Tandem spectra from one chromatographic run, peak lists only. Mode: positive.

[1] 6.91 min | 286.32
strong (>30%): 286.31
medium (5-30%): 284.33
weak (<5%): 67.90 90.98 98.00 100.61 130.13 130.35 140.27 146.71 170.13 215.20 220.93 232.92 241.05 258.28 265.63 284.30

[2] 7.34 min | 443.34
strong (>30%): 443.33
medium (5-30%): 107.05 214.92 231.95 249.89 254.22 257.67 299.19 333.90 341.23 349.24 365.14 365.21 370.87 377.27 423.41 425.04 441.76

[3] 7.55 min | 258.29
strong (>30%): 256.26 258.28
medium (5-30%): 53.23 66.12 74.90 113.89 117.94 127.07 137.13 178.99 188.03 212.56 213.24 215.93 216.95 223.65 238.22 241.26

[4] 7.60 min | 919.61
strong (>30%): 128.96 174.95 175.11 226.95 242.93 288.93 418.87 566.95 580.89 648.72 677.98 715.87 789.99 790.07 830.43 861.75 871.51 919.60

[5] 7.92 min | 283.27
strong (>30%): 135.05 181.62 187.04 198.19 216.66 222.87 238.90 245.11 247.24 257.90 263.17 265.26 283.28

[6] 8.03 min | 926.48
strong (>30%): 926.44
medium (5-30%): 359.16 377.17 378.17 503.20 553.23 707.33 756.28 794.32 876.40 877.40 880.45 908.43 909.43 922.00 923.01
weak (<5%): 795.33 894.41

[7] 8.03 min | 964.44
strong (>30%): 964.40
medium (5-30%): 201.06 226.95 288.92 356.92 381.49 424.83 430.91 578.25 766.29 820.03 864.31 902.40 916.71 920.39 921.36 959.96 964.57

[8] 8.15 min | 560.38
strong (>30%): 560.35
medium (5-30%): 72.96 135.05 177.11 218.92 226.95 243.95 288.92 303.14 348.86 421.28 424.90 425.90 506.91 549.87 557.88 558.38 558.86

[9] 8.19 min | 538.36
strong (>30%): 538.34
medium (5-30%): 200.95 310.83 339.47 472.91 499.84 502.32 527.35 527.86 530.33 535.77 536.57 536.85
weak (<5%): 309.28 395.25 482.70 520.50 535.32

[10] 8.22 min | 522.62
strong (>30%): 522.60
medium (5-30%): 159.23 172.06 217.13 226.95 271.34 288.94 493.31 507.52 519.83
weak (<5%): 245.96 264.94 320.86 458.28 458.84 496.03 520.58 522.33

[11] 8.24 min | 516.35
strong (>30%): 516.33
medium (5-30%): 65.82 147.40 283.19 289.31 309.27 342.75 354.24 355.12 371.16 378.99 382.84 453.79 468.89 480.79 505.34 514.32 516.42

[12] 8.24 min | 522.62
strong (>30%): 522.60
medium (5-30%): 241.90 263.02 270.32 305.90 316.87 359.36 451.18 496.99 510.27 522.36
weak (<5%): 288.92 323.05 480.85 511.50 512.96 522.49 522.82

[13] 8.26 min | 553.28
strong (>30%): 553.25
medium (5-30%): 236.16 256.16 305.16 314.89 357.91 403.64 405.87 406.18 418.87 455.94 464.52 484.05 513.37 516.33 550.59 550.63 551.35

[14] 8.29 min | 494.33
strong (>30%): 494.32 494.56
medium (5-30%): 196.08 226.95 288.92 309.28 341.06 494.24
weak (<5%): 224.94 237.06 287.12 341.20 356.92 365.35 463.27 483.85 492.54 492.82

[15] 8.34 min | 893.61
strong (>30%): 893.58
medium (5-30%): 116.07 226.95 288.93 553.27 559.28 564.87 619.91 628.86 690.81 694.24 706.83 769.53 820.34 841.77 869.78 891.03 891.50

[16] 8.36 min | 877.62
strong (>30%): 877.59
medium (5-30%): 205.18 220.94 226.95 339.24 571.17 731.30 877.50
weak (<5%): 123.94 158.96 308.89 356.90 568.59 657.80 748.73 834.77 839.69 866.76

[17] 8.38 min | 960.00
strong (>30%): 166.08 226.95 270.98 288.93 418.91 458.24 576.19 671.84 673.29 748.31 768.81 844.36 862.40 863.05 919.80 925.13 930.42 959.97

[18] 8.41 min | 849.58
strong (>30%): 849.55
medium (5-30%): 288.92 306.94 382.84 399.25 462.82 536.73 764.14 777.20 849.75
weak (<5%): 137.47 272.94 362.86 369.87 779.74 845.62 847.56 849.70

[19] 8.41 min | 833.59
strong (>30%): 833.55
medium (5-30%): 185.14 288.92 560.88 607.19 702.86
weak (<5%): 220.93 230.93 335.83 424.90 428.53 512.30 566.89 567.81 584.91 695.78 747.29 829.60

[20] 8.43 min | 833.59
strong (>30%): 833.56
medium (5-30%): 226.96 227.96 288.93
weak (<5%): 135.00 158.96 226.98 262.91 467.64 522.62 567.90 611.81 716.97 735.70 779.69 825.22 831.59 833.43

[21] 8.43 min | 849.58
strong (>30%): 849.55
medium (5-30%): 306.90 847.55
weak (<5%): 80.81 121.10 185.15 227.95 363.10 469.85 516.83 549.80 553.26 558.36 659.28 728.24 784.28 807.75 847.63

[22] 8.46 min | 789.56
strong (>30%): 789.53
medium (5-30%): 156.10 158.96 304.89 507.28 532.39 624.02 789.25
weak (<5%): 212.95 226.96 312.86 370.98 398.89 553.26 583.87 768.02 785.51 787.45

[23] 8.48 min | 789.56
strong (>30%): 789.53
medium (5-30%): 226.95
weak (<5%): 139.76 169.04 242.92 309.28 498.90 518.08 522.60 658.72 659.29 675.25 676.65 685.76 722.79 724.83 735.68 789.65

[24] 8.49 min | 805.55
strong (>30%): 805.53
medium (5-30%): 226.95
weak (<5%): 107.96 227.95 228.96 232.90 267.26 288.93 289.16 411.16 430.92 442.97 454.15 592.97 647.40 651.12 710.73 802.51

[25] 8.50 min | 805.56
strong (>30%): 805.53
medium (5-30%): 226.95
weak (<5%): 184.07 218.89 301.25 310.91 406.95 482.84 492.90 592.78 601.79 674.76 675.01 712.79 738.76 760.10 773.10 802.56

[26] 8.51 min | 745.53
strong (>30%): 745.51
medium (5-30%): 158.98 200.95 226.96 242.92 262.93 305.17 307.18 309.28 355.11 369.80 494.57 496.85 540.88 612.80 614.09 703.76 743.39

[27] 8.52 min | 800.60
strong (>30%): 185.15 226.95 262.92 433.51 474.83 523.59 705.80 724.76 800.55
medium (5-30%): 488.88

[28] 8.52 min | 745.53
strong (>30%): 745.51
medium (5-30%): 226.95 745.65
weak (<5%): 315.15 379.28 435.02 468.89 472.90 497.51 522.59 540.91 554.24 614.22 615.77 641.53 674.81 700.81 745.92

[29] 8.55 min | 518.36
strong (>30%): 177.11 226.95 299.06 301.18 306.74 311.15 328.48 371.28 382.84 405.09 430.91 433.21 474.90 479.14 515.39 516.36 516.39 518.35

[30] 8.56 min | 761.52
strong (>30%): 761.50
medium (5-30%): 107.97 158.96 186.80 216.92 226.95 288.93 311.94 335.19 356.91 510.78 522.25 535.41 567.32 627.85 648.30 697.88 757.39

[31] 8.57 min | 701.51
strong (>30%): 701.48
medium (5-30%): 158.96 226.96 288.94 366.88 428.11 430.92 554.92 566.89 592.32 651.54 654.19 659.29 699.98 701.59
weak (<5%): 309.29 637.75 638.97

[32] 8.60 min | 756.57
strong (>30%): 133.08 185.16 186.16 226.95 357.13 365.17 383.27 430.90 484.84 486.82 591.39 603.36 630.71 670.93 684.79 695.63 701.75 756.54

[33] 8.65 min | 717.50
strong (>30%): 717.48
weak (<5%): 265.15 302.21 311.29 334.89 365.49 518.83 531.44 543.47 559.34 560.35 647.45 673.13 676.98 680.77 713.52 717.38 717.60

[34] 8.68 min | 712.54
strong (>30%): 185.15 712.52
medium (5-30%): 108.16 113.15 150.96 158.96 186.15 362.92 371.15 441.90 468.86 507.11 562.14 577.10 591.80 643.11 671.50 710.56

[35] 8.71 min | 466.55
strong (>30%): 466.53
medium (5-30%): 466.32
weak (<5%): 222.52 242.94 262.97 264.93 283.34 294.98 296.65 313.20 386.24 387.29 430.30 431.29 463.78 464.36 466.42 466.82

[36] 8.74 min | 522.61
strong (>30%): 522.60
weak (<5%): 154.02 225.08 243.95 266.16 270.32 271.32 288.96 320.88 322.06 406.16 437.18 440.78 440.98 480.99 485.27 488.33 503.37

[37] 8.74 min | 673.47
strong (>30%): 673.45
medium (5-30%): 158.96 185.15 216.92 301.22 398.89 400.21 404.93 515.33 558.12 573.19 606.81 609.18 641.73 651.23 653.46 670.44 673.52

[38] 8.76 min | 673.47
strong (>30%): 673.45
weak (<5%): 210.11 243.94 263.13 314.86 330.92 440.65 515.32 516.31 516.34 559.09 567.85 643.90 654.20 670.40 670.46 670.52 670.95

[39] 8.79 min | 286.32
strong (>30%): 284.29 286.31
weak (<5%): 46.87 153.12 161.10 172.05 186.16 191.70 225.79 233.13 233.21 238.95 241.16 242.23 253.78 253.96 266.51 284.14

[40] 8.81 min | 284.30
strong (>30%): 284.29
weak (<5%): 63.18 91.38 99.77 100.07 121.10 125.10 132.92 144.14 153.34 186.19 204.52 205.08 229.85 240.99 242.63 284.12 284.17

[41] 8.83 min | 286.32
strong (>30%): 284.29 286.31
medium (5-30%): 102.10 220.94
weak (<5%): 112.84 117.96 134.58 143.89 154.13 156.41 204.89 210.17 217.12 232.78 248.25 268.57 279.08 284.63

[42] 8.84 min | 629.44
strong (>30%): 629.43
medium (5-30%): 135.00 220.94 226.95 242.89 288.91 347.20 354.87 356.91 378.13 418.43 457.39 492.88 505.56 522.73 530.18 625.53 627.31

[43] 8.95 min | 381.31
strong (>30%): 381.30
medium (5-30%): 174.94 220.54 381.36
weak (<5%): 107.97 109.10 110.10 147.94 158.96 208.91 240.23 248.09 268.30 314.89 324.23 328.89 378.28 381.24

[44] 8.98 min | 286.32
strong (>30%): 286.31
medium (5-30%): 205.17 283.12 284.30
weak (<5%): 112.04 144.10 176.11 187.01 220.93 234.04 236.55 253.10 268.27 281.68 283.04 284.18 286.59

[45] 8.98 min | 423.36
strong (>30%): 423.34
medium (5-30%): 190.01 288.92 313.22 354.23 356.14 377.33 389.05 393.32 421.22
weak (<5%): 239.14 420.32

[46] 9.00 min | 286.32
strong (>30%): 286.31
medium (5-30%): 268.30 284.29
weak (<5%): 86.39 90.62 93.67 94.68 102.09 168.70 188.95 217.11 218.92 219.60 226.15 250.14 253.89 263.90 275.20

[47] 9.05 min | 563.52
strong (>30%): 563.50
medium (5-30%): 158.96 220.94 226.96 356.92 362.93 430.91 466.54 499.15 536.86 560.14 561.38
weak (<5%): 209.08 294.94 324.66 365.14 529.83 563.36

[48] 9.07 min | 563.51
strong (>30%): 563.50
medium (5-30%): 216.07 220.94 294.94 362.93 385.17 430.92 466.53 486.89 492.91 544.47 558.55 560.38 561.38
weak (<5%): 158.94 226.95 563.39 563.74

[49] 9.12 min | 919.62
strong (>30%): 226.95 523.59 790.00 919.59
medium (5-30%): 126.09 288.92 446.89 488.85 553.24 563.54 678.98 714.90 739.71 788.36 794.36 849.85 850.55 900.57

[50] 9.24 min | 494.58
strong (>30%): 494.57
medium (5-30%): 156.99 158.97 216.91 226.95 288.92 353.27 357.14 373.21 381.30 382.30 385.25 447.83 470.20 484.82 487.50 491.31 492.55

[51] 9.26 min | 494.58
strong (>30%): 494.56
medium (5-30%): 73.77 190.09 220.77 221.95 226.95 228.96 242.28 286.04 288.93 343.21 357.90 386.09 407.15 437.24 472.37 492.35 492.55

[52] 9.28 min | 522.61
strong (>30%): 522.60
weak (<5%): 137.13 179.27 217.30 226.95 253.48 270.32 311.30 377.38 386.85 429.45 452.30 464.74 473.47 487.48 489.34 503.30 520.58

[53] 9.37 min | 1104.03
strong (>30%): 563.50 564.50
medium (5-30%): 158.96 209.03 226.95 288.92 421.13 437.15 443.87 453.91 462.88 515.99 556.90 565.51 1000.26 1011.70 1099.76 1101.95

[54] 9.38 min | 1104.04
strong (>30%): 563.50 564.50
medium (5-30%): 158.96 226.95 228.98 288.92 392.86 430.91 444.23 457.62 515.89 565.51 634.89 764.86 791.16 872.84 1008.79 1069.76

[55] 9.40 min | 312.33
strong (>30%): 312.33
medium (5-30%): 104.35 128.08 186.94 198.03 224.90 226.20 226.95 246.03 290.73 309.75 310.14 310.30
weak (<5%): 176.90 176.93 251.62 290.24

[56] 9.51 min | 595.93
strong (>30%): 156.99 158.96 177.12 226.95 252.90 320.86 327.23 346.80 362.93 431.38 456.83 457.84 459.28 534.89 587.40 588.41 593.33 595.91

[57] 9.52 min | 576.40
strong (>30%): 576.39
medium (5-30%): 117.09 158.97 221.65 226.96 284.30 288.83 306.90 385.36 446.89 540.84 565.91 566.39 568.13 573.34 573.40 573.92 574.41

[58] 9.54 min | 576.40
strong (>30%): 576.38
medium (5-30%): 111.12 133.09 141.13 237.11 306.89 358.45 376.87 442.87 541.50 565.69 565.89 573.39 573.91 574.30 574.41 576.57
weak (<5%): 200.95

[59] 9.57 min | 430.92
strong (>30%): 226.95
medium (5-30%): 133.98 158.96 159.97 174.09 218.28 225.88 227.96 256.27 294.94 311.29 312.29 428.23 429.19 429.28 429.32 430.78 431.19

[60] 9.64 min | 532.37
strong (>30%): 532.36
medium (5-30%): 226.95 232.13 277.14 387.23 521.87 529.37 529.88 532.48 532.54 532.74
weak (<5%): 74.69 166.09 276.15 374.21 431.93 466.23 522.38

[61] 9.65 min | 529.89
strong (>30%): 107.97 124.20 217.15 226.95 297.24 322.97 353.27 395.90 420.34 430.91 461.01 465.21 497.30 521.38 526.52 527.32 527.39 529.89

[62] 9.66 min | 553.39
strong (>30%): 553.38
medium (5-30%): 226.96 341.34 391.00 513.38 543.39 550.62 551.36 551.41 551.64
weak (<5%): 291.14 489.18 514.09 550.37 550.90 551.14 553.25 553.45

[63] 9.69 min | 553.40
strong (>30%): 553.38
medium (5-30%): 95.01 166.09 214.15 234.89 352.89 362.91 388.26 441.03 455.05 468.90 518.31 542.88 550.62 551.38 551.63 553.68 553.79

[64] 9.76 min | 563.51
strong (>30%): 563.50
medium (5-30%): 158.97 226.95 294.94 362.92
weak (<5%): 133.52 199.92 263.13 288.91 309.03 320.97 430.91 497.24 499.12 561.11 561.14 561.40 563.36

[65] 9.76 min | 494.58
strong (>30%): 494.56
medium (5-30%): 120.55 192.42 226.95 232.94 246.91 270.32 270.35 294.93 308.53 337.05 355.88 357.24 362.93 365.26 376.16 492.54 494.41

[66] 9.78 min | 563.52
strong (>30%): 563.50
medium (5-30%): 154.10 158.96 220.93 226.95 232.12 235.13 288.92 294.95 306.16 362.93 424.91 430.91 467.53 532.35 563.19 563.35 563.63

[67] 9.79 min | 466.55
strong (>30%): 466.32 466.53
medium (5-30%): 270.32 466.82
weak (<5%): 259.94 272.06 288.91 329.23 428.36 437.19 442.19 463.81 464.26 466.60 466.65 466.78

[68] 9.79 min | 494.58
strong (>30%): 494.57
medium (5-30%): 150.71 158.96 197.13 222.71 226.95 241.50 242.28 260.79 270.31 297.24 303.13 348.99 357.14 362.92 491.31 494.77 494.93

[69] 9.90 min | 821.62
strong (>30%): 821.60
medium (5-30%): 52.51 200.96 226.95 243.94 360.94 430.91 498.90 522.62 546.84 553.84 573.78 617.02 660.79 665.78 684.56 776.78 821.70

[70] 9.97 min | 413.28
strong (>30%): 413.26
medium (5-30%): 72.52 109.10 171.01 277.30 301.14 302.15 352.29 355.11 370.80 371.16 372.16 382.33 408.80 410.47 411.48 413.12
weak (<5%): 361.13

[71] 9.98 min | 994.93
strong (>30%): 522.59 523.60
medium (5-30%): 226.95 362.93 430.91 495.29 522.49 524.60 809.77 994.92
weak (<5%): 244.13 409.25 474.35 521.43 689.95 702.92 792.80 854.80

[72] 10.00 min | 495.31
strong (>30%): 495.30
medium (5-30%): 226.95 495.57
weak (<5%): 158.96 166.09 199.85 242.28 247.87 294.94 362.93 419.26 430.31 459.28 489.38 492.55 493.32 493.51 495.47

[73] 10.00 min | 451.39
strong (>30%): 451.37
medium (5-30%): 189.01 335.21 339.28 371.16 413.26 414.32 417.00 435.22 451.31

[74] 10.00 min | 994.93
strong (>30%): 522.60 523.60
medium (5-30%): 216.92 226.96 234.21 242.93 268.96 308.89 362.92 454.83 495.30 524.60 562.78 839.34 856.87 864.77 912.46 994.90

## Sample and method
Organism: Cyanobacteria
MS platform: maXis
Preparation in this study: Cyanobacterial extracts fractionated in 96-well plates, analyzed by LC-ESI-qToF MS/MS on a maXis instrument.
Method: LC-ESI-qToF MS/MS, maXis
Data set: Cyanobacteria
